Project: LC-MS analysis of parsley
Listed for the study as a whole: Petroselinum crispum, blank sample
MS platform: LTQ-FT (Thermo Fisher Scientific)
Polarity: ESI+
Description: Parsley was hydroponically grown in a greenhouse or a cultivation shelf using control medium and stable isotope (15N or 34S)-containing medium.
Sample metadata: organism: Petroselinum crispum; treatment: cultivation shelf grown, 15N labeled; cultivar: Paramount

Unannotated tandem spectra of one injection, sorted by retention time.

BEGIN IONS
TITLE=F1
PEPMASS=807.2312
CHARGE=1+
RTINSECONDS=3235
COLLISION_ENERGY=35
253.0962 1
271.1064 82
313.2095 2
433.1144 10
475.2617 4
501.1935 3
519.1843 100
541.3168 1
559.3318 6
721.2546 2
789.1430 3
END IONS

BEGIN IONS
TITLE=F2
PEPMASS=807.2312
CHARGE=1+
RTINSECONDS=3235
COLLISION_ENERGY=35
271.0817 78
272.0926 9
313.0787 2
433.1199 10
434.1296 1
475.1467 4
501.1835 3
519.1663 100
520.1672 18
541.3641 1
559.2902 6
560.2614 2
721.2633 3
789.2642 2
END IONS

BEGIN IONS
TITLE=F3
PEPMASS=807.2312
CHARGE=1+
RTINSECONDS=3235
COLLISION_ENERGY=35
271.0500 72
272.0730 46
273.1771 2
313.1320 1
433.0945 6
434.1746 8
475.2271 2
476.2050 3
502.2770 3
519.2450 63
520.2158 100
521.2404 6
541.4727 1
542.3742 1
559.3600 3
560.3659 7
561.3244 1
722.2529 4
790.2681 3
END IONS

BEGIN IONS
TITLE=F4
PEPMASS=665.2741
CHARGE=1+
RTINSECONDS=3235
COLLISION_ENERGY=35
289.2229 3
301.1633 2
367.2692 2
423.2014 2
449.1954 4
453.3195 2
493.3242 10
499.0504 3
511.3752 2
524.4129 4
525.2521 31
526.4444 2
533.1359 1
589.3001 6
597.5123 2
614.8193 9
615.4612 38
629.4490 1
632.8148 34
633.4913 100
646.4669 3
647.3580 16
END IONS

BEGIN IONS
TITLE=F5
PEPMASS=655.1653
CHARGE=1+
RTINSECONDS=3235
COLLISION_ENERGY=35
207.0210 100
271.1371 23
272.2833 20
273.2496 14
274.2255 8
287.1702 81
329.1863 16
351.1902 8
369.1605 97
395.2631 6
449.1381 6
479.4077 11
496.2969 6
520.2289 8
521.2572 10
522.1083 18
609.7687 6
611.2130 10
619.3442 8
622.2695 7
636.4332 46
637.3313 52
END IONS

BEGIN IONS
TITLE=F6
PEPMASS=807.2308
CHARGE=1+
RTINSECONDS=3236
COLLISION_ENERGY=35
271.0730 86
313.2132 1
433.1710 10
475.1621 3
501.3196 3
519.2230 100
541.3327 1
559.2846 6
721.2385 2
789.3115 3
END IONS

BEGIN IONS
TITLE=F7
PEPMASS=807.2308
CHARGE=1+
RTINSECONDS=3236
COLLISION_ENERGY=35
271.1051 88
272.1629 12
313.1360 2
433.1451 9
434.1384 2
475.2089 4
501.2184 3
519.1887 100
520.2097 25
541.4579 1
559.2577 7
560.2927 2
721.0679 2
789.2374 2
END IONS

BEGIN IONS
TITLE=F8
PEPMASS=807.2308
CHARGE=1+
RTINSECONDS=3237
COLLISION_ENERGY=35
271.1256 72
272.1320 45
273.1463 1
313.1535 2
433.1176 7
434.2363 7
475.1879 2
476.2023 3
501.2792 1
502.2338 2
519.2484 56
520.2008 100
521.3070 4
542.2943 1
559.2947 3
560.2819 6
722.1131 3
790.2455 4
END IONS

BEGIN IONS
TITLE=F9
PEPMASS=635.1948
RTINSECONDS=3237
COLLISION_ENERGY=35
255.0950 3
271.1188 100
433.1757 15
473.1945 3
503.1797 3
590.3231 3
616.4389 2
617.3779 2
END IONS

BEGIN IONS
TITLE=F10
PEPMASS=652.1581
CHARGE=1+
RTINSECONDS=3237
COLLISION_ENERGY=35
271.0473 100
272.0935 13
403.1537 3
433.1152 5
434.1778 1
475.1365 4
501.1756 1
519.1190 58
520.1971 17
565.1069 6
607.1752 1
633.3177 2
END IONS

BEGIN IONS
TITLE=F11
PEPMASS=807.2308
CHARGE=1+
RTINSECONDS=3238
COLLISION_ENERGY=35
271.0845 82
313.2418 1
433.0963 10
475.2662 4
501.1494 4
519.1786 100
541.3862 1
559.3297 5
721.1431 3
789.3536 3
END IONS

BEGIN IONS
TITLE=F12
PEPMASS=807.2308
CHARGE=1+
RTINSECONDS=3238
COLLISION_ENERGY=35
271.1117 78
272.1229 9
313.0706 1
433.1281 9
434.1949 2
475.1884 4
501.2214 2
519.1983 100
520.1772 15
541.2226 1
559.2358 7
560.3243 2
721.2923 2
789.2115 2
END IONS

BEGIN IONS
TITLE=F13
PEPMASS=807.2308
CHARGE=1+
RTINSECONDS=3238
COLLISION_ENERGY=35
271.0901 72
272.0828 43
273.1626 3
313.2312 2
433.1359 5
434.2280 7
475.2708 2
476.2905 3
501.2558 1
502.2736 2
519.2006 53
520.1992 100
521.1298 6
542.2842 2
559.3794 3
560.3115 6
561.3554 1
722.3356 3
790.2320 4
END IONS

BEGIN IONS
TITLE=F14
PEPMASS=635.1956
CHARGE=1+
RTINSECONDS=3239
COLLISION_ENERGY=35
255.1413 2
271.0571 100
433.1055 15
473.2192 2
503.1107 2
511.4749 1
590.2652 2
603.2330 2
616.3089 2
617.3351 2
END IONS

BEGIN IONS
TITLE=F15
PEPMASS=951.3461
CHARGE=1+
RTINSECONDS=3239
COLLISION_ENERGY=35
271.1755 31
327.0044 3
349.1074 6
433.1952 3
451.4730 5
519.2300 92
649.4547 6
678.7325 3
685.3521 8
702.5381 3
703.3976 4
768.0363 4
788.1319 3
801.9702 5
803.6000 5
830.0659 3
887.3077 6
907.4593 3
915.4573 4
919.9650 10
932.3900 5
933.3349 100
END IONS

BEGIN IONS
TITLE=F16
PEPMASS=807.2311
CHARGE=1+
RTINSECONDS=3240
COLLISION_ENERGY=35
271.0631 79
313.1560 2
367.1843 1
433.1705 9
475.1364 3
501.2643 3
519.1056 100
541.3527 2
559.3140 5
721.3057 2
789.2381 3
END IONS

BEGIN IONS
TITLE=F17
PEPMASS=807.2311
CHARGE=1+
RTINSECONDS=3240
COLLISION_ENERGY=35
271.1091 77
272.1797 7
313.2122 2
433.1157 9
434.2921 1
475.1888 3
501.1888 2
519.1646 100
520.1989 15
541.2383 1
559.3011 6
560.3271 2
721.2208 2
789.3234 2
END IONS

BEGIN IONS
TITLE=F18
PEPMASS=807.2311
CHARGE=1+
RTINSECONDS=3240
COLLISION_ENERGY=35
271.1160 71
272.1371 46
273.2004 2
433.1542 6
434.1444 8
475.2220 2
476.1746 2
501.3787 2
502.2596 2
519.1862 52
520.2007 100
521.2021 8
559.2578 2
560.2576 9
561.3827 1
722.2828 3
790.2863 3
END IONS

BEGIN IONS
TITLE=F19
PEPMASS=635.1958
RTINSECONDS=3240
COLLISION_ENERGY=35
255.1116 2
271.0535 100
433.1858 17
473.2082 2
503.1920 2
511.3237 3
590.3625 2
603.2418 2
616.2487 2
617.3405 2
END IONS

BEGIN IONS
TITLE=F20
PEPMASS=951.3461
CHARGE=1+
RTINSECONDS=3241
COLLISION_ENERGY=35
271.1304 20
301.2134 6
397.2910 4
433.0598 6
479.2625 3
519.1810 100
520.1097 6
525.1985 3
549.2502 5
667.2506 7
685.4948 3
703.3953 5
711.5620 4
795.0219 3
871.4510 5
897.4597 3
907.0661 3
914.3254 6
915.4739 6
920.2839 5
932.7042 16
933.3925 90
END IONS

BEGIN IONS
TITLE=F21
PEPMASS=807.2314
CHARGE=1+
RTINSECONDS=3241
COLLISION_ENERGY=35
271.0677 86
433.1478 10
475.2560 3
483.2723 1
501.2363 2
519.2567 100
541.2505 1
559.2697 6
721.1625 2
789.3698 1
END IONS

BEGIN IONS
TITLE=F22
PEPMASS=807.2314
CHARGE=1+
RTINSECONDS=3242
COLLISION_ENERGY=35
271.1012 80
272.2019 5
313.1259 1
433.1426 10
475.1611 3
501.2043 2
519.2036 100
520.2174 8
541.2020 1
559.2501 6
721.2824 2
789.2846 2
END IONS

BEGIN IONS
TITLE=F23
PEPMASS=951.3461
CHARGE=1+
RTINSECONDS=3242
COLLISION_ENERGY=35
271.1662 28
313.2242 4
397.4788 3
433.3216 5
519.1237 100
520.0683 14
577.5060 3
595.6575 3
625.5062 3
659.0109 3
683.2438 3
687.6131 3
703.7357 3
779.8099 5
792.2205 3
906.4410 3
914.5286 4
915.3171 15
920.3494 4
927.5060 4
932.5526 21
933.3550 84
END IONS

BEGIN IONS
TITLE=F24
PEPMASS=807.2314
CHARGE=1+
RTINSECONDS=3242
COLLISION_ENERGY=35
271.0970 70
272.1010 48
273.2235 3
313.2230 2
433.1445 7
434.2649 7
475.2927 2
476.2176 3
502.3184 2
519.2175 58
520.1675 100
521.2342 11
542.3325 2
559.2513 3
560.2498 9
561.3124 1
722.2964 3
790.1628 5
END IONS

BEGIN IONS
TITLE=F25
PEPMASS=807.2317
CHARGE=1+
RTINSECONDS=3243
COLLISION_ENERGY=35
271.0775 89
313.1597 2
433.2192 13
475.2367 3
501.2287 2
519.1929 100
541.2563 2
559.3695 5
721.2330 2
789.3068 2
END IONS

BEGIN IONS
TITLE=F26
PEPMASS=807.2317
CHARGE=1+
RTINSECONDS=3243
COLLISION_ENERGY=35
271.1082 72
272.1764 2
313.2238 1
433.1411 8
475.2518 3
501.1849 3
519.1793 100
520.2993 3
541.2352 1
559.2806 6
721.1778 2
789.3061 2
END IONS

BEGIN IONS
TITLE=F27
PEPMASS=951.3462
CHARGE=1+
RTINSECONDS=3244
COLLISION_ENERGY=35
270.9635 17
301.2842 6
436.3798 3
501.2207 4
519.1705 100
520.1456 3
552.4216 4
597.5584 4
627.6048 5
667.4453 3
685.3309 6
703.3035 2
739.5164 3
802.3644 3
870.3235 3
904.7147 2
914.9166 2
919.5577 3
920.3329 3
928.4813 3
932.5131 20
933.4164 91
END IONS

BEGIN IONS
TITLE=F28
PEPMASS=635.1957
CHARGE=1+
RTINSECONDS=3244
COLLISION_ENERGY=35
255.0631 2
271.0938 100
301.1088 2
433.0948 17
473.3250 2
503.1699 2
511.2673 4
590.3301 4
591.3665 1
602.6785 1
603.3329 3
616.2991 3
617.3368 3
END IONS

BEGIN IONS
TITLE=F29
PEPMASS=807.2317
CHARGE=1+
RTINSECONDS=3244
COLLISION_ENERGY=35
271.0668 73
272.1032 50
273.1602 2
313.2798 1
314.2534 1
433.1527 6
434.1185 6
475.1858 2
476.2505 3
501.2036 2
502.2604 2
519.1639 57
520.1871 100
521.1744 10
542.3230 2
559.2988 3
560.3035 8
561.3264 1
722.2372 3
790.2775 4
791.3430 1
END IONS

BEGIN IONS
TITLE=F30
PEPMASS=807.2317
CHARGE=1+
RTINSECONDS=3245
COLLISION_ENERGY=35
271.0829 86
313.1306 2
367.2158 1
433.2145 10
475.1486 3
501.2918 2
519.2277 100
541.2128 1
559.3294 8
721.3442 3
789.3105 3
END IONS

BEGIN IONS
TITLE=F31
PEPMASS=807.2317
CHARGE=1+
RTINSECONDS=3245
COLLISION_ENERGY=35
271.1158 76
272.1124 6
313.1432 2
433.1161 8
475.2307 4
501.2908 3
519.2035 100
520.2238 9
541.3654 1
559.2825 7
560.4200 1
721.2554 2
789.2936 3
END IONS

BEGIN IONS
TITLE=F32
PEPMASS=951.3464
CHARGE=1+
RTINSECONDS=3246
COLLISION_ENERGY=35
271.0316 15
367.2685 3
433.0602 3
519.3003 67
520.2795 3
645.3869 3
664.6660 3
685.3953 4
727.5410 5
771.1680 5
787.9241 4
789.1580 3
792.5109 4
795.7990 4
815.7885 5
865.0028 4
896.7485 3
905.2525 4
914.6545 3
918.4246 6
920.0233 3
933.1923 100
END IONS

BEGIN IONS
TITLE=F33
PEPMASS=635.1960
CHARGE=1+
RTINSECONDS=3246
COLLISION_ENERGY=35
255.0755 3
271.0953 100
301.1101 2
433.2010 16
473.1967 2
503.1798 2
511.3841 6
590.3016 7
591.3101 2
603.3310 5
616.3500 4
617.4062 4
END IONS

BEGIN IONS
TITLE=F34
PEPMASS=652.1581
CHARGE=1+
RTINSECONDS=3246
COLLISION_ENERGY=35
271.1025 100
272.1751 12
313.1735 1
403.2361 2
433.2061 4
475.1952 3
501.2399 1
519.1758 61
520.1785 12
565.1789 7
566.2696 1
633.1689 2
634.2715 1
END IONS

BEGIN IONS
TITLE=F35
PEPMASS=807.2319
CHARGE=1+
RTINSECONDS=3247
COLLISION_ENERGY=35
271.0846 85
313.1920 1
433.1782 9
475.2029 3
501.1739 2
519.1553 100
558.7465 2
559.4327 7
721.2536 2
789.4053 2
END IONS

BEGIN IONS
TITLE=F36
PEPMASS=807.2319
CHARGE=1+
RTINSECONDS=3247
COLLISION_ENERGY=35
271.0981 84
272.1672 4
313.2291 2
433.0881 8
475.1273 3
501.1393 3
519.1851 100
520.1790 9
541.2959 1
559.3057 8
560.3063 1
721.1371 2
789.2442 2
END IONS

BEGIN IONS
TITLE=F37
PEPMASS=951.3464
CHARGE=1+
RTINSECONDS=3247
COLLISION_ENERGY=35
270.9851 32
293.3020 6
301.2725 4
367.0563 3
433.1019 7
519.2023 87
551.2192 5
597.1364 4
604.4156 4
605.2179 4
685.3696 4
701.6769 3
702.8644 4
703.4936 4
818.3391 4
850.5440 4
886.4474 6
896.7697 5
923.0494 4
932.2836 9
933.2806 100
934.3691 9
END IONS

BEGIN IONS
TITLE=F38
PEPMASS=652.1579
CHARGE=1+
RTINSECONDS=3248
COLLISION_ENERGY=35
271.0595 100
272.1752 13
403.2381 2
433.0713 5
475.1991 2
501.2177 1
519.1629 66
520.2302 14
565.2187 5
566.2882 2
607.0766 1
633.2359 1
634.2940 1
END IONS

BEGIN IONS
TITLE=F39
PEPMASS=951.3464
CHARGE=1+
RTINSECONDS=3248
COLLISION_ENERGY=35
271.1310 21
283.0594 1
349.3598 2
397.3227 1
433.0925 4
475.0778 2
519.1693 100
520.1530 4
521.4047 1
655.7073 2
685.4470 7
703.3798 2
775.3544 1
821.6240 1
841.9648 3
842.9383 1
879.4095 2
895.0677 1
908.0558 5
915.2340 6
933.3063 77
934.3874 6
END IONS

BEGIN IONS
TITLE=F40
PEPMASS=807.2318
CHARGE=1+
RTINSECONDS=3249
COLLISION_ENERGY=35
271.1692 94
313.0966 2
367.2204 1
433.1889 9
475.1785 2
501.2316 2
519.1552 100
520.0322 1
541.3593 2
559.2409 10
721.0883 2
788.6263 1
789.3907 3
END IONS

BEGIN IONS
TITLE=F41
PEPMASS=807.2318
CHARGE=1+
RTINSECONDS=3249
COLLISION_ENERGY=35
271.1273 81
272.1083 3
313.2249 2
367.2350 1
433.1943 7
475.1439 3
501.2760 2
519.1409 100
520.1696 7
541.3184 2
559.2637 9
721.2939 2
789.2442 2
END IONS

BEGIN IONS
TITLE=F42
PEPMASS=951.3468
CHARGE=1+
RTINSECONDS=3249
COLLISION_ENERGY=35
271.0392 16
272.2835 4
288.2770 3
349.2357 4
361.6767 4
433.0942 4
519.2597 100
520.1949 6
615.1876 5
627.5076 7
667.3345 10
685.3943 8
702.2079 4
725.2335 4
740.6107 6
779.2055 5
889.8457 4
907.6311 4
914.2456 7
928.2050 4
932.7479 16
933.5002 81
END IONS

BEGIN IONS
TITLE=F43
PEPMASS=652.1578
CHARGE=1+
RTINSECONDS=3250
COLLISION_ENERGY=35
271.0593 100
272.1370 13
403.1487 2
433.1405 4
475.1840 3
501.2048 1
519.1806 60
520.2582 11
565.1469 5
607.3207 1
633.3144 2
END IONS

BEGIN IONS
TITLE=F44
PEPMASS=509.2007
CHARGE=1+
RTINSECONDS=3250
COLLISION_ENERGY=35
213.2356 14
293.2860 7
301.1493 21
309.1485 11
343.1737 100
344.9949 46
354.9634 11
393.3864 7
427.1028 10
435.3159 9
449.1461 8
451.2493 8
463.1734 10
465.2603 30
473.3499 11
475.1305 85
479.3318 11
481.4135 10
482.3094 6
491.3616 94
497.9848 6
499.7090 6
END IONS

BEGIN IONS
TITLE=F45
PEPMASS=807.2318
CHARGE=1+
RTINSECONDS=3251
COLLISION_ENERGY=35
253.2534 1
271.0842 100
272.1758 1
313.1123 3
433.1927 7
475.2392 2
501.2811 2
519.1871 98
520.2150 1
541.3184 3
559.3962 10
561.2384 1
721.3651 1
789.3459 3
END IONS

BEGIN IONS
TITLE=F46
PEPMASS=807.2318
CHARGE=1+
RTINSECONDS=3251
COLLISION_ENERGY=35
271.1180 90
272.0541 5
313.2491 2
367.2061 2
433.1126 6
475.1895 2
501.1816 2
519.1373 100
520.1937 8
541.2443 2
559.2709 12
721.2779 3
789.2465 3
END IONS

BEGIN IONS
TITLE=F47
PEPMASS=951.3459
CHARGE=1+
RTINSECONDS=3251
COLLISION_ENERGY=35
271.0090 33
362.2086 3
405.4337 3
433.1100 5
475.1288 4
519.1963 68
520.1431 4
571.7634 4
657.7194 3
685.4642 6
692.6335 4
703.3416 5
863.5814 3
865.5212 3
871.6102 4
905.9141 4
907.3958 4
914.3622 5
919.7699 8
928.4471 3
933.1716 100
934.0030 7
END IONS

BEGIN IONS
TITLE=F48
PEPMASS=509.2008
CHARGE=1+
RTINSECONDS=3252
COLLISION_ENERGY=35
213.0209 21
261.1949 10
271.3205 4
293.0630 4
301.2092 9
307.2016 5
309.0605 19
335.2461 5
343.2037 100
345.1905 27
355.2655 7
418.1059 7
428.1011 7
463.5004 9
465.4293 23
473.1685 9
475.1107 87
481.5322 6
485.1868 6
490.4755 19
491.3932 41
492.4142 4
END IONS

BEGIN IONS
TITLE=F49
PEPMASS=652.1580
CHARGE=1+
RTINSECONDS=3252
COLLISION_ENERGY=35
271.1421 100
272.0826 13
313.0949 1
403.2836 2
433.1805 4
475.1488 3
501.2874 2
519.1675 63
520.2497 12
565.1509 6
566.2637 1
607.1025 1
633.2943 2
END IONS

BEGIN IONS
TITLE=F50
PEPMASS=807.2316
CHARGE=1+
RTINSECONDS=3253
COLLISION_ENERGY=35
271.0815 100
313.1876 3
367.1658 2
433.1282 4
475.3019 2
501.2457 2
519.1558 88
541.2634 3
559.2425 14
721.2734 1
789.3765 3
END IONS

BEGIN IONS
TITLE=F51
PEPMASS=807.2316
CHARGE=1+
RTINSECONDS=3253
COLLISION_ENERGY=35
271.0789 99
272.1678 2
313.1112 2
367.2360 1
433.1629 4
475.2438 2
501.2504 2
519.1495 100
520.1960 4
541.1903 2
559.2654 15
560.3375 1
721.3445 1
789.2663 4
END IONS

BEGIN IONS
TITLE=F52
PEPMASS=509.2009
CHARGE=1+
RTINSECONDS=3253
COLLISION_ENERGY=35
259.1695 3
301.2277 6
322.8895 5
343.1440 100
345.1102 21
371.4180 3
392.3057 4
399.1964 4
437.0892 4
442.0703 6
445.3007 4
453.0286 4
457.4351 4
463.1837 4
465.2789 15
472.4726 4
473.2324 16
475.1546 54
490.4843 11
491.3892 48
494.2099 3
495.5123 4
END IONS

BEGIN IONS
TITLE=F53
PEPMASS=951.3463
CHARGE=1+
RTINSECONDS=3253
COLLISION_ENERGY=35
271.1354 11
420.1196 3
433.4418 3
519.2261 69
520.3210 6
521.3226 8
674.6570 4
675.7117 3
685.5244 4
743.1888 5
781.6487 7
789.6042 4
803.7628 3
829.9089 5
841.1802 4
874.5649 4
889.8428 3
890.8787 6
912.5484 13
919.3554 5
932.7383 10
933.3548 100
END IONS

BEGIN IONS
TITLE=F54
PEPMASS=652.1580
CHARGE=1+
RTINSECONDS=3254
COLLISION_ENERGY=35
271.0762 100
272.0911 13
313.1621 1
403.2672 2
433.0626 5
434.1787 1
475.1559 4
501.2793 1
519.1588 60
520.2484 13
565.1761 6
566.3367 2
607.1737 1
633.3144 3
END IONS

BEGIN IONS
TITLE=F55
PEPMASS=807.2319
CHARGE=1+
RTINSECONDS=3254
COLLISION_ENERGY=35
271.0932 100
313.2043 2
349.1909 1
367.1227 2
433.1246 3
501.3067 2
519.1630 87
541.3182 2
559.2863 16
789.1834 2
END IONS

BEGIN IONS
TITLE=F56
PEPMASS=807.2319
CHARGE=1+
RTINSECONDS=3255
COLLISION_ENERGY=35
271.0926 100
272.1595 1
313.2422 3
367.2405 2
433.1979 4
475.2054 2
501.1992 2
519.1614 99
520.1903 3
541.3176 2
559.2493 17
560.2104 1
721.2255 2
789.2534 3
END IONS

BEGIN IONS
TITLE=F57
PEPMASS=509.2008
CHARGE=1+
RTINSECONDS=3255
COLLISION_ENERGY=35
213.0056 7
253.2837 4
261.0763 3
267.2037 3
301.1279 6
308.6905 6
311.0710 7
325.1629 3
343.0951 100
345.0965 35
397.0262 6
399.0077 5
423.3921 3
465.2355 14
473.2867 11
474.4807 6
475.2048 61
477.3813 3
481.1542 5
490.0682 3
491.3450 70
499.8168 9
END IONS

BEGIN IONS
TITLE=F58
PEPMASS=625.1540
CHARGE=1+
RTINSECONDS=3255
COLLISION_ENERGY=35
177.0678 29
260.9893 3
287.1016 100
311.0729 2
320.9883 2
329.1849 37
339.0919 91
353.1663 2
365.2194 4
383.3056 2
395.3036 11
413.2459 2
431.2936 2
449.2236 2
487.1866 3
499.3763 2
571.2891 2
581.4442 3
588.5948 3
589.3721 2
606.5972 14
607.3823 25
END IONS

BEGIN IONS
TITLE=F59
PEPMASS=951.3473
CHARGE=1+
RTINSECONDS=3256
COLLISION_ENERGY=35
271.0710 25
392.2854 4
409.4814 3
415.2685 5
433.3101 7
475.1034 8
519.1334 91
520.2338 6
627.5082 5
667.4420 5
681.1432 4
684.7579 5
685.4356 9
702.1104 4
761.5810 5
788.4404 5
870.9424 5
915.3491 6
918.2866 4
920.1641 4
932.3688 21
933.3923 100
END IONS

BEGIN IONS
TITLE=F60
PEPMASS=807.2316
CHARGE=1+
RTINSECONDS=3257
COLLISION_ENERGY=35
271.0648 100
313.1461 2
349.1630 1
367.2024 1
433.1378 3
501.3415 1
519.1149 85
523.2792 1
541.2906 3
559.2126 16
674.0734 1
789.3042 3
END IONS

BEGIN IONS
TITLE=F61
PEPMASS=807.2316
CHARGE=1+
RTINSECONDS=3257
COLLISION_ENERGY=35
271.0441 100
272.0916 2
313.1724 3
367.2660 1
433.2031 3
475.2499 1
501.1844 2
519.1255 96
520.1138 4
541.2429 3
559.2558 19
560.2292 1
721.2849 1
789.3050 3
END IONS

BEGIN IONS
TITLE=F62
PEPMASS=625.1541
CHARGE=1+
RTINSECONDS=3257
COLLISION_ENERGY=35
176.9927 32
273.0395 1
279.2715 1
287.0958 100
303.1038 1
311.1166 1
321.2105 3
329.0870 31
339.1212 88
353.1481 3
365.2093 2
395.1901 12
413.2101 4
431.1700 3
449.2657 3
487.1811 3
504.8683 2
571.1435 4
581.4544 2
589.2961 4
606.3728 6
607.2778 30
END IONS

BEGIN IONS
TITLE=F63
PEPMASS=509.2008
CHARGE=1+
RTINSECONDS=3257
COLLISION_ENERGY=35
213.0910 14
301.1368 3
309.1374 5
343.0568 100
345.0939 25
355.2667 6
371.3152 5
387.4213 4
407.1688 10
419.1503 10
436.4509 3
448.4753 3
463.1735 8
465.1847 13
473.2071 15
474.5544 3
475.2033 64
479.3771 4
481.5295 11
490.8192 23
491.5181 31
500.4132 3
END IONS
